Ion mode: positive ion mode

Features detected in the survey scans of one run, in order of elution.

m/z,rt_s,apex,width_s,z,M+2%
102.094,339,2.4e1,6,-,-
100.510,340,1.4e1,8,-,-
102.030,340,6.1e0,12,-,-
112.018,341,2.3e1,4,-,-
182.990,341,2.1e1,3,-,-
139.965,341,1.2e1,11,-,-
114.975,341,1.4e1,7,-,-
115.968,342,1.7e1,6,-,-
155.004,342,3.6e1,5,-,-
493.148,342,2.9e1,11,-,-
258.897,342,6.1e0,3,-,-
186.966,344,2.9e1,9,-,-
111.974,344,1.6e1,6,-,-
671.194,344,9.1e0,5,-,-
139.983,345,1.1e1,4,-,-
158.008,346,9.0e0,7,-,-
149.028,346,6.1e0,5,-,-
182.988,347,2.9e1,3,-,-
201.014,348,3.2e1,40,-,-
271.194,348,1.5e1,3,-,-
1001.300,348,6.1e0,5,-,-
171.152,348,4.2e0,3,-,-
241.889,349,9.8e0,4,-,-
145.932,349,9.1e0,7,-,-
832.193,349,8.1e0,3,-,-
169.982,350,1.3e1,9,-,-
151.958,350,5.6e0,3,-,-
185.988,351,1.3e1,3,-,-
112.515,351,5.1e0,6,-,-
102.096,352,3.1e1,25,-,-
100.512,352,1.8e1,12,-,-
1048.258,353,1.1e1,4,-,-
139.044,354,4.2e1,3,-,-
201.017,355,2.4e1,4,-,-
143.967,355,1.5e1,4,-,-
1123.082,355,1.0e1,4,-,-
182.986,356,2.9e1,5,-,-
236.172,356,7.2e0,3,-,-
112.019,357,3.0e1,38,-,-
1310.298,357,5.5e0,5,-,-
159.978,357,9.1e0,5,-,-
124.965,358,7.1e0,8,-,-
143.963,359,1.1e1,6,-,-
130.970,359,4.3e1,40,-,-
155.005,360,3.8e1,17,-,-
110.022,360,2.2e1,8,-,-
169.983,360,1.1e1,7,-,-
115.970,361,2.1e1,6,-,-
140.999,361,6.1e0,6,-,-
1705.423,361,1.2e1,4,-,-
219.110,361,6.1e0,5,-,-
469.127,362,2.1e1,5,-,-
599.153,362,7.1e0,5,-,-
156.003,362,7.1e0,4,-,-
631.175,362,1.9e1,3,-,-
236.943,362,5.1e0,5,-,-
353.100,363,1.9e1,5,-,-
201.017,364,2.8e1,7,-,-
182.993,364,2.7e1,7,-,-
111.520,365,9.1e0,4,-,-
761.190,366,1.1e1,6,-,-
201.013,367,2.3e1,4,-,-
629.137,367,2.1e1,3,-,-
172.001,368,9.0e0,3,-,-
113.018,368,5.1e0,5,-,-
149.957,368,8.6e0,3,-,-
155.004,369,4.0e1,7,-,-
142.968,369,1.0e1,6,-,-
111.991,370,2.4e1,6,-,-
110.024,370,2.1e1,8,-,-
169.986,370,1.1e1,10,-,-
145.935,370,1.1e1,5,-,-
169.981,372,1.8e1,5,-,-
110.022,372,2.3e1,11,-,-
112.962,374,1.1e1,5,-,-
186.962,374,3.6e1,6,-,-
139.968,374,1.4e1,5,-,-
149.959,374,1.1e1,3,-,-
177.059,374,6.1e0,7,-,-
155.007,375,3.6e1,7,-,-
331.087,375,1.7e1,5,-,-
158.006,375,1.2e1,11,-,-
201.015,376,3.0e1,7,-,-
509.149,376,1.2e1,4,-,-
1461.642,376,5.8e0,3,-,-
527.159,376,1.1e1,6,-,-
114.976,376,7.6e0,5,-,-
161.138,377,1.4e1,4,-,-
241.892,377,1.0e1,5,-,-
430.142,378,4.3e1,4,-,-
481.328,378,2.9e1,3,-,-
179.148,378,2.4e1,4,-,-
102.094,379,2.9e1,9,-,-
111.985,379,2.1e1,14,-,-
114.972,379,1.4e1,5,-,-
171.997,379,1.1e1,8,-,-
669.195,380,2.7e1,7,-,-
149.962,381,1.0e1,7,-,-
156.969,381,6.1e0,4,-,-
112.966,381,7.4e0,3,-,-
